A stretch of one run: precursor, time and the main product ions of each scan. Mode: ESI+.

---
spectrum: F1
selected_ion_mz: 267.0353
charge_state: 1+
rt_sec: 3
mz_values: [73.047, 91.058, 211.027, 225.043, 227.022, 229.002, 247.013, 248.987, 251.004, 252.983, 265.020, 267.035]
intensity_values: [100, 89, 4, 6, 10, 37, 5, 5, 7, 27, 21, 21]

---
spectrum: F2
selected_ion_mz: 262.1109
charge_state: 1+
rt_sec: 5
mz_values: [73.047, 91.058, 217.891, 221.085, 239.095]
intensity_values: [48, 49, 16, 9, 100]

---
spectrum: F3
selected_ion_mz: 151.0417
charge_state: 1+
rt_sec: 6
mz_values: [67.055, 73.047, 75.045, 80.891, 81.070, 91.058, 93.037, 93.054, 95.049, 95.086, 100.936, 105.070, 109.065, 123.080, 133.064, 151.041]
intensity_values: [37, 18, 23, 17, 43, 23, 19, 47, 29, 52, 51, 22, 51, 33, 23, 100]

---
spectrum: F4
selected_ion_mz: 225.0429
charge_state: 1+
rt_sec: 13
mz_values: [73.047, 91.058, 93.055, 207.032, 209.011, 209.030, 211.009, 219.925, 225.043]
intensity_values: [2, 2, 1, 2, 2, 1, 2, 3, 100]

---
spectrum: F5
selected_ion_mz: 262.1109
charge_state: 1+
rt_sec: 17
mz_values: [73.047, 91.058, 217.888, 217.912, 221.085, 239.095]
intensity_values: [49, 55, 8, 7, 11, 100]

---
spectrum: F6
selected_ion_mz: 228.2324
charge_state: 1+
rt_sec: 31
mz_values: [138.994, 166.989, 176.973, 190.989, 194.984, 204.929, 204.968, 218.983, 221.982, 222.939, 222.979, 228.232]
intensity_values: [5, 13, 7, 4, 53, 7, 9, 9, 5, 4, 100, 23]

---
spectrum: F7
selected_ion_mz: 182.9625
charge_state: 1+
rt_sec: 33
mz_values: [86.993, 98.978, 116.989, 134.999, 144.983, 153.010, 160.064, 160.082, 162.994, 172.978, 178.075]
intensity_values: [4, 7, 17, 64, 15, 35, 8, 7, 100, 9, 6]

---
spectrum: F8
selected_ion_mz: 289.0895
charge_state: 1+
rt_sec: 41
mz_values: [51.923, 80.949, 96.922, 110.061, 219.764, 289.089]
intensity_values: [3, 6, 4, 4, 11, 100]

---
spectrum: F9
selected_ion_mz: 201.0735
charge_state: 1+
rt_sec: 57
mz_values: [55.935, 57.034, 70.066, 84.045, 93.070, 95.050, 97.029, 98.061, 99.044, 102.949, 109.029, 109.065, 111.044, 113.060, 114.055, 127.074, 128.951, 140.107, 141.055, 144.960, 144.998, 146.973, 155.974, 190.985, 192.964, 201.073]
intensity_values: [5, 5, 4, 10, 4, 4, 4, 5, 4, 4, 10, 5, 6, 5, 4, 6, 5, 7, 8, 4, 10, 6, 12, 5, 6, 100]

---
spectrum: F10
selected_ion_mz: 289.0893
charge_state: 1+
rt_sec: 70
mz_values: [70.065, 97.065, 98.060, 271.107, 289.089]
intensity_values: [3, 3, 3, 5, 100]

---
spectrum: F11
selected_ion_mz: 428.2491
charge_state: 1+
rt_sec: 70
mz_values: [52.763, 57.071, 70.344, 74.097, 77.769, 80.791, 82.584, 83.514, 89.131, 109.973, 112.693, 116.690, 131.543, 222.496, 224.326]
intensity_values: [5, 12, 6, 100, 6, 6, 6, 6, 6, 7, 6, 6, 6, 8, 12]

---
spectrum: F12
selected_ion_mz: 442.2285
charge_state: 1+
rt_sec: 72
mz_values: [57.071, 74.097, 218.331]
intensity_values: [10, 100, 14]

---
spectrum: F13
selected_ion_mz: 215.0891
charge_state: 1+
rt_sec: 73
mz_values: [55.019, 70.066, 72.938, 74.097, 81.070, 83.049, 83.086, 84.045, 90.949, 95.050, 97.029, 97.065, 98.061, 105.935, 107.087, 109.065, 111.044, 113.964, 114.055, 118.943, 123.080, 125.060, 126.054, 127.039, 128.071, 136.953, 137.060, 144.959, 151.075, 159.969, 175.877, 198.112, 215.089]
intensity_values: [4, 11, 6, 10, 4, 5, 4, 5, 6, 10, 6, 5, 5, 4, 5, 9, 7, 6, 5, 8, 4, 5, 4, 4, 6, 7, 7, 4, 9, 5, 4, 7, 100]

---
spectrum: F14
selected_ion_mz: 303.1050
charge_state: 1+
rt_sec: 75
mz_values: [60.961, 74.061, 95.049, 96.045, 111.045, 116.071, 123.081, 152.070, 166.087, 167.082, 173.095, 223.776, 303.104]
intensity_values: [5, 8, 8, 7, 6, 8, 6, 11, 8, 13, 6, 7, 100]

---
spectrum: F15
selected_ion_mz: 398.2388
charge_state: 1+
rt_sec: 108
mz_values: [57.071, 74.097]
intensity_values: [10, 100]

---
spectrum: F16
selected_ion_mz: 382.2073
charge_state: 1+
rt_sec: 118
mz_values: [57.071, 74.097, 138.055, 144.066, 221.220]
intensity_values: [7, 100, 5, 4, 7]

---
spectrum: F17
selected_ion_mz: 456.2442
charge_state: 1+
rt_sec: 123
mz_values: [57.071, 74.097]
intensity_values: [11, 100]

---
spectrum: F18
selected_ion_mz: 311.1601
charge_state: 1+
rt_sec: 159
mz_values: [74.097, 83.050, 105.070, 110.060, 119.085, 121.065, 124.076, 133.101, 135.081, 136.076, 138.091, 145.064, 147.080, 149.096, 154.050, 159.081, 159.116, 161.096, 163.075, 173.095, 175.111, 177.091, 191.069, 201.090, 205.084, 206.118, 215.070, 220.806, 247.099, 279.097, 279.135, 293.111, 293.149, 294.097, 294.132, 311.159]
intensity_values: [8, 9, 7, 8, 11, 7, 11, 7, 12, 8, 10, 8, 10, 9, 16, 9, 7, 10, 11, 7, 9, 10, 7, 8, 8, 8, 8, 8, 11, 18, 11, 9, 14, 8, 12, 100]

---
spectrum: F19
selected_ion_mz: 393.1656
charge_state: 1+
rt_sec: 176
mz_values: [69.034, 74.097, 83.049, 99.044, 105.069, 124.076, 143.085, 151.075, 163.075, 173.096, 175.075, 185.095, 189.091, 197.096, 199.074, 199.112, 201.092, 213.090, 218.246, 225.091, 227.070, 241.087, 259.097, 269.116, 273.117, 283.100, 287.097, 303.332, 315.131, 329.106, 333.106, 347.116, 347.159, 361.141, 375.110, 375.153]
intensity_values: [30, 99, 38, 29, 29, 42, 29, 28, 27, 28, 31, 28, 29, 40, 28, 28, 34, 39, 94, 30, 30, 31, 40, 33, 41, 35, 30, 31, 54, 34, 42, 33, 29, 100, 47, 65]

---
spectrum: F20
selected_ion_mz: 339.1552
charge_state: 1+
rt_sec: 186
mz_values: [74.097, 109.065, 119.086, 124.076, 131.085, 142.098, 145.065, 145.101, 147.081, 149.060, 150.078, 159.081, 173.096, 175.075, 187.076, 187.112, 189.091, 191.071, 201.091, 210.160, 215.071, 215.107, 218.176, 219.065, 233.081, 247.109, 261.125, 262.108, 279.134, 294.134, 307.090, 307.129, 307.173, 321.104, 321.146, 339.153]
intensity_values: [40, 30, 30, 27, 25, 34, 30, 31, 29, 32, 73, 28, 44, 35, 31, 27, 36, 25, 38, 29, 26, 30, 36, 25, 33, 42, 41, 29, 49, 34, 27, 74, 35, 27, 49, 100]

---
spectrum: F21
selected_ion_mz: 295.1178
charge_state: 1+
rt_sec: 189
mz_values: [72.081, 84.081, 105.070, 109.065, 119.086, 124.076, 131.085, 133.101, 135.080, 143.085, 145.101, 147.081, 149.059, 149.096, 157.100, 161.096, 163.075, 172.096, 175.076, 175.112, 177.091, 189.090, 189.125, 190.086, 203.070, 203.107, 217.084, 231.101, 231.137, 235.059, 235.106, 250.107, 257.185, 263.102, 263.138, 277.112]
intensity_values: [40, 48, 33, 29, 52, 30, 34, 36, 31, 29, 32, 50, 30, 30, 30, 68, 31, 43, 58, 32, 38, 79, 80, 36, 28, 36, 47, 46, 28, 28, 60, 42, 33, 100, 47, 28]

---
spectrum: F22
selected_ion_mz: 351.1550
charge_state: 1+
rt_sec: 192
mz_values: [74.097, 124.075, 131.086, 147.080, 157.101, 159.080, 159.116, 161.095, 164.071, 171.080, 173.096, 175.075, 185.096, 187.111, 189.090, 199.075, 199.111, 201.090, 203.106, 213.091, 217.083, 218.160, 227.106, 245.082, 245.122, 273.119, 274.108, 277.114, 287.133, 291.132, 301.116, 305.145, 319.128, 319.166, 333.144, 351.151]
intensity_values: [24, 17, 21, 19, 22, 22, 18, 18, 21, 19, 26, 20, 29, 21, 21, 19, 20, 26, 18, 22, 28, 30, 25, 23, 20, 33, 22, 20, 21, 24, 20, 23, 63, 28, 47, 100]

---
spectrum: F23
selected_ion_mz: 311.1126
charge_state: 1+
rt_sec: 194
mz_values: [86.097, 89.060, 105.071, 109.065, 119.086, 121.065, 124.076, 131.086, 133.102, 135.081, 145.066, 145.102, 147.081, 149.061, 149.096, 159.081, 161.096, 163.075, 173.097, 175.076, 177.055, 177.091, 187.076, 189.092, 191.071, 191.107, 201.091, 205.085, 219.103, 233.083, 247.097, 251.094, 265.111, 293.103, 293.154, 311.116]
intensity_values: [48, 37, 41, 40, 45, 45, 37, 38, 51, 51, 39, 45, 40, 47, 53, 68, 63, 84, 51, 42, 41, 68, 68, 51, 51, 47, 52, 100, 50, 55, 49, 37, 39, 44, 57, 52]

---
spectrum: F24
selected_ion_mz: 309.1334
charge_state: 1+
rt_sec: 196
mz_values: [102.092, 105.070, 109.065, 119.086, 121.065, 124.076, 131.086, 133.101, 135.080, 143.086, 145.102, 147.081, 157.102, 159.081, 159.117, 161.060, 161.096, 163.076, 173.097, 175.075, 175.112, 177.091, 180.102, 185.096, 189.091, 203.069, 203.108, 217.087, 217.123, 231.066, 231.104, 246.113, 249.122, 277.118, 277.155, 291.133]
intensity_values: [73, 39, 35, 46, 32, 37, 38, 36, 32, 34, 31, 36, 40, 42, 29, 44, 62, 32, 34, 65, 46, 38, 52, 37, 55, 47, 41, 37, 29, 35, 39, 36, 57, 100, 35, 61]

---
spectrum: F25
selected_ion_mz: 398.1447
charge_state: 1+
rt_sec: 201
mz_values: [57.071, 70.066, 74.097, 83.050, 86.097, 95.050, 99.045, 102.055, 109.065, 131.085, 142.087, 145.101, 147.082, 149.060, 150.054, 168.066, 179.070, 189.092, 191.109, 213.091, 215.108, 232.098, 260.095, 274.109, 285.114, 292.120, 302.104, 303.340, 306.101, 317.139, 320.117, 348.107, 352.139, 362.124, 366.120, 398.144]
intensity_values: [7, 5, 100, 5, 5, 5, 6, 4, 5, 5, 5, 6, 5, 5, 5, 4, 4, 6, 5, 5, 5, 6, 6, 7, 6, 6, 8, 5, 5, 5, 9, 8, 6, 6, 5, 10]

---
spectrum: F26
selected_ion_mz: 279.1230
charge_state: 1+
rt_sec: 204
mz_values: [105.070, 107.086, 119.086, 121.065, 131.086, 135.080, 145.065, 145.101, 147.080, 147.117, 149.060, 159.081, 159.117, 161.095, 163.075, 173.059, 173.096, 175.076, 175.112, 177.055, 177.090, 187.075, 187.112, 189.091, 190.123, 191.068, 191.106, 205.083, 215.106, 217.900, 219.062, 219.103, 233.081, 233.117, 234.113, 261.117]
intensity_values: [48, 36, 60, 36, 54, 37, 40, 68, 42, 35, 31, 73, 39, 47, 51, 46, 100, 38, 37, 35, 45, 49, 38, 35, 39, 53, 63, 50, 59, 43, 46, 61, 35, 52, 31, 58]

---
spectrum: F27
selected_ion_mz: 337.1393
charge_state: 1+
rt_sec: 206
mz_values: [74.097, 88.076, 109.065, 119.086, 131.085, 143.086, 145.101, 147.080, 157.101, 159.080, 159.117, 161.096, 163.075, 171.081, 173.097, 175.076, 185.096, 187.075, 187.111, 189.090, 199.111, 203.070, 203.106, 213.089, 215.107, 217.084, 227.106, 231.103, 245.084, 259.100, 273.114, 277.114, 287.097, 291.130, 305.112, 319.123]
intensity_values: [35, 63, 41, 40, 40, 36, 36, 40, 56, 41, 49, 45, 37, 36, 54, 64, 55, 46, 44, 69, 42, 43, 51, 55, 45, 65, 45, 61, 44, 67, 63, 89, 46, 52, 100, 89]

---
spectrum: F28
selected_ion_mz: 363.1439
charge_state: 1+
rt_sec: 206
mz_values: [74.097, 83.050, 93.070, 105.070, 143.086, 157.102, 169.102, 171.080, 171.117, 173.096, 175.075, 185.097, 187.075, 187.112, 197.097, 199.076, 201.091, 211.076, 211.112, 213.091, 215.108, 225.091, 227.107, 229.087, 239.107, 243.103, 257.084, 257.119, 271.100, 285.116, 289.112, 299.130, 303.132, 317.143, 331.128, 345.142]
intensity_values: [100, 35, 38, 37, 53, 66, 49, 41, 42, 40, 38, 50, 44, 42, 62, 38, 62, 36, 40, 36, 44, 48, 38, 57, 55, 57, 56, 49, 67, 65, 47, 48, 94, 37, 94, 73]

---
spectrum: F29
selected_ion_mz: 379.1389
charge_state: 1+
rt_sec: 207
mz_values: [74.097, 95.049, 98.060, 105.070, 140.070, 145.101, 157.101, 159.081, 171.117, 173.096, 185.096, 199.075, 199.112, 201.091, 211.112, 213.091, 215.106, 219.075, 227.107, 231.102, 241.087, 245.117, 255.066, 255.101, 259.098, 269.118, 273.116, 287.133, 301.111, 315.129, 319.124, 333.140, 347.119, 347.166, 361.133, 379.144]
intensity_values: [32, 23, 27, 23, 25, 28, 24, 32, 25, 32, 35, 29, 30, 25, 23, 33, 25, 37, 32, 27, 24, 25, 24, 32, 27, 26, 23, 23, 41, 26, 33, 30, 57, 51, 51, 100]

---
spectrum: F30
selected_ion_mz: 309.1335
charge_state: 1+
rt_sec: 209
mz_values: [69.034, 105.070, 119.086, 121.065, 124.076, 133.065, 145.102, 147.081, 157.101, 159.080, 161.059, 161.097, 163.076, 175.075, 175.112, 177.091, 185.097, 189.055, 189.089, 203.069, 203.105, 217.086, 217.123, 231.066, 231.100, 232.098, 235.107, 245.090, 245.119, 249.079, 249.125, 260.092, 263.093, 263.131, 277.119, 291.129]
intensity_values: [32, 33, 37, 29, 41, 28, 34, 44, 37, 44, 53, 50, 31, 65, 42, 31, 42, 40, 63, 41, 51, 31, 29, 32, 44, 32, 55, 35, 38, 30, 41, 28, 32, 30, 100, 38]

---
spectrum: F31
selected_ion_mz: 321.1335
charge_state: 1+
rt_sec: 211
mz_values: [88.076, 105.070, 119.086, 131.086, 143.085, 145.065, 145.101, 157.101, 159.081, 159.117, 161.096, 171.080, 171.117, 173.060, 173.096, 175.075, 182.028, 187.075, 187.112, 201.090, 203.070, 215.070, 215.106, 217.086, 229.087, 229.124, 243.068, 243.100, 257.120, 261.082, 261.120, 275.096, 275.130, 289.119, 289.155, 303.130]
intensity_values: [54, 33, 35, 48, 49, 35, 47, 50, 52, 43, 34, 43, 38, 35, 69, 35, 54, 53, 65, 75, 34, 42, 67, 32, 36, 42, 32, 48, 39, 53, 73, 33, 43, 82, 100, 57]

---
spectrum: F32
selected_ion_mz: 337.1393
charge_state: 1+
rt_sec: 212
mz_values: [119.086, 143.085, 145.101, 147.081, 157.101, 159.080, 161.096, 163.075, 171.080, 171.117, 173.096, 175.075, 175.112, 185.096, 187.076, 187.111, 189.091, 198.077, 199.075, 203.071, 203.105, 213.091, 217.083, 231.103, 241.087, 245.085, 245.116, 259.099, 273.114, 277.113, 287.099, 291.128, 305.111, 305.149, 319.123, 337.135]
intensity_values: [23, 21, 28, 23, 34, 26, 29, 20, 27, 24, 25, 28, 26, 38, 21, 29, 25, 31, 23, 25, 29, 31, 37, 29, 22, 21, 26, 38, 25, 33, 23, 28, 47, 26, 29, 100]

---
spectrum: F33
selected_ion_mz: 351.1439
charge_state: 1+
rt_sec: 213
mz_values: [83.050, 109.065, 131.086, 135.081, 143.086, 145.102, 157.101, 159.081, 159.117, 164.071, 173.096, 175.076, 185.097, 187.076, 189.092, 199.076, 199.113, 201.090, 203.105, 213.092, 215.107, 217.087, 227.108, 231.104, 245.083, 259.101, 273.078, 273.114, 277.115, 287.094, 287.130, 291.133, 301.116, 305.144, 319.129, 333.141]
intensity_values: [42, 44, 55, 41, 46, 52, 52, 56, 43, 53, 55, 41, 56, 40, 56, 43, 46, 57, 55, 51, 49, 44, 47, 53, 50, 52, 54, 62, 43, 42, 55, 76, 47, 56, 100, 92]

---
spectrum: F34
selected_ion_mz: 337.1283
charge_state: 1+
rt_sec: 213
mz_values: [105.070, 109.065, 119.086, 124.076, 143.085, 145.101, 157.101, 159.080, 159.117, 161.096, 171.081, 173.096, 175.075, 185.096, 187.075, 187.112, 189.091, 199.075, 201.091, 203.105, 213.092, 217.084, 217.123, 227.106, 231.066, 231.103, 233.128, 245.122, 259.100, 263.138, 273.114, 277.115, 291.129, 305.111, 305.150, 319.123]
intensity_values: [48, 45, 49, 47, 60, 52, 55, 82, 51, 55, 54, 74, 67, 81, 51, 52, 69, 48, 54, 57, 63, 93, 46, 48, 45, 89, 51, 88, 70, 47, 60, 85, 82, 100, 62, 82]

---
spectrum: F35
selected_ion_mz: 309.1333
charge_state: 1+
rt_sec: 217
mz_values: [105.070, 119.086, 133.065, 133.101, 135.081, 143.086, 145.101, 147.080, 157.102, 159.081, 159.117, 161.060, 161.096, 164.070, 171.081, 173.097, 175.075, 175.112, 177.091, 185.097, 187.075, 189.055, 189.090, 199.112, 203.068, 203.105, 204.088, 217.084, 218.031, 221.118, 231.099, 236.115, 249.078, 249.119, 277.118, 291.129]
intensity_values: [38, 50, 40, 33, 33, 36, 38, 47, 44, 45, 33, 31, 64, 32, 35, 42, 64, 45, 36, 46, 35, 35, 86, 32, 53, 69, 89, 56, 36, 32, 54, 100, 44, 36, 84, 56]

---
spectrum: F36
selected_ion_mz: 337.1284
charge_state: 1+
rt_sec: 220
mz_values: [83.050, 119.086, 131.086, 133.101, 135.117, 138.091, 143.085, 145.101, 147.080, 157.101, 159.081, 159.117, 161.096, 171.081, 173.096, 175.074, 175.112, 185.096, 187.112, 189.091, 199.075, 203.106, 206.118, 213.091, 217.086, 231.101, 241.085, 243.113, 245.082, 245.115, 259.099, 273.113, 277.116, 291.127, 305.112, 319.121]
intensity_values: [29, 33, 31, 32, 38, 29, 35, 44, 37, 42, 48, 34, 33, 35, 52, 36, 30, 39, 47, 57, 43, 49, 68, 55, 46, 65, 36, 37, 30, 41, 44, 38, 100, 34, 50, 54]

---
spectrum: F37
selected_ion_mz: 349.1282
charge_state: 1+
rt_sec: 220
mz_values: [121.065, 131.086, 143.085, 147.081, 157.101, 159.080, 169.101, 171.117, 173.096, 175.075, 183.080, 185.095, 187.075, 187.111, 189.091, 197.096, 199.111, 201.091, 203.106, 211.111, 215.104, 225.091, 229.084, 229.122, 243.102, 257.086, 257.120, 261.114, 271.099, 285.113, 289.113, 299.101, 303.125, 317.111, 317.149, 331.123]
intensity_values: [44, 40, 43, 38, 54, 55, 49, 41, 62, 37, 37, 69, 50, 49, 36, 54, 45, 76, 36, 37, 62, 52, 52, 42, 64, 56, 54, 40, 81, 39, 100, 40, 65, 78, 42, 65]

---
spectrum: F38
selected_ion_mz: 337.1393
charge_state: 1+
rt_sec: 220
mz_values: [109.065, 119.086, 123.081, 131.086, 138.091, 143.086, 145.101, 157.101, 159.081, 159.117, 161.096, 163.075, 173.097, 175.075, 185.096, 187.076, 187.112, 188.107, 189.091, 199.075, 199.111, 203.106, 206.118, 213.091, 217.085, 217.123, 231.101, 245.084, 245.119, 259.100, 273.113, 277.116, 291.126, 305.112, 319.120, 337.136]
intensity_values: [16, 15, 13, 13, 13, 14, 15, 22, 17, 13, 18, 13, 21, 18, 20, 15, 18, 19, 20, 15, 15, 23, 17, 23, 22, 14, 25, 15, 16, 23, 19, 35, 18, 29, 18, 100]

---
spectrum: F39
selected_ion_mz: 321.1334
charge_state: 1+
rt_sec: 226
mz_values: [131.086, 135.081, 143.086, 145.102, 151.063, 157.101, 159.080, 159.117, 161.096, 163.076, 171.080, 171.118, 173.060, 173.096, 185.097, 187.076, 187.112, 189.090, 197.096, 199.076, 201.090, 203.107, 215.070, 215.106, 219.102, 229.087, 229.120, 233.083, 243.063, 243.103, 257.119, 261.080, 261.118, 275.131, 289.118, 303.128]
intensity_values: [45, 43, 46, 60, 44, 54, 64, 43, 41, 41, 44, 46, 43, 87, 38, 83, 83, 48, 50, 36, 77, 37, 65, 100, 42, 43, 46, 35, 51, 59, 46, 41, 59, 48, 95, 60]

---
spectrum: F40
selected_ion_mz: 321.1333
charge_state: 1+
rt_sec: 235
mz_values: [83.050, 105.070, 131.086, 140.071, 143.086, 145.102, 147.081, 157.101, 159.080, 159.117, 161.096, 163.076, 171.081, 171.117, 173.060, 173.096, 175.076, 185.096, 187.075, 187.112, 189.091, 201.055, 201.090, 201.128, 215.070, 215.106, 229.085, 229.123, 243.103, 247.103, 257.118, 261.078, 261.118, 275.129, 289.117, 303.128]
intensity_values: [39, 35, 37, 59, 42, 52, 39, 48, 57, 39, 41, 35, 40, 53, 35, 83, 36, 36, 61, 56, 43, 36, 67, 36, 47, 100, 54, 46, 55, 45, 40, 49, 64, 61, 68, 72]

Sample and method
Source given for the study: environmental samples
Instrument: Q Exactive HF
Preparation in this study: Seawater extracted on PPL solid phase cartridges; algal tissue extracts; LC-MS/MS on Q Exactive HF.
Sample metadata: setting: kelp forest site 1; extract: PPL solid phase extraction; water position: Mid_water; material: seawater dissolved organic matter
Project: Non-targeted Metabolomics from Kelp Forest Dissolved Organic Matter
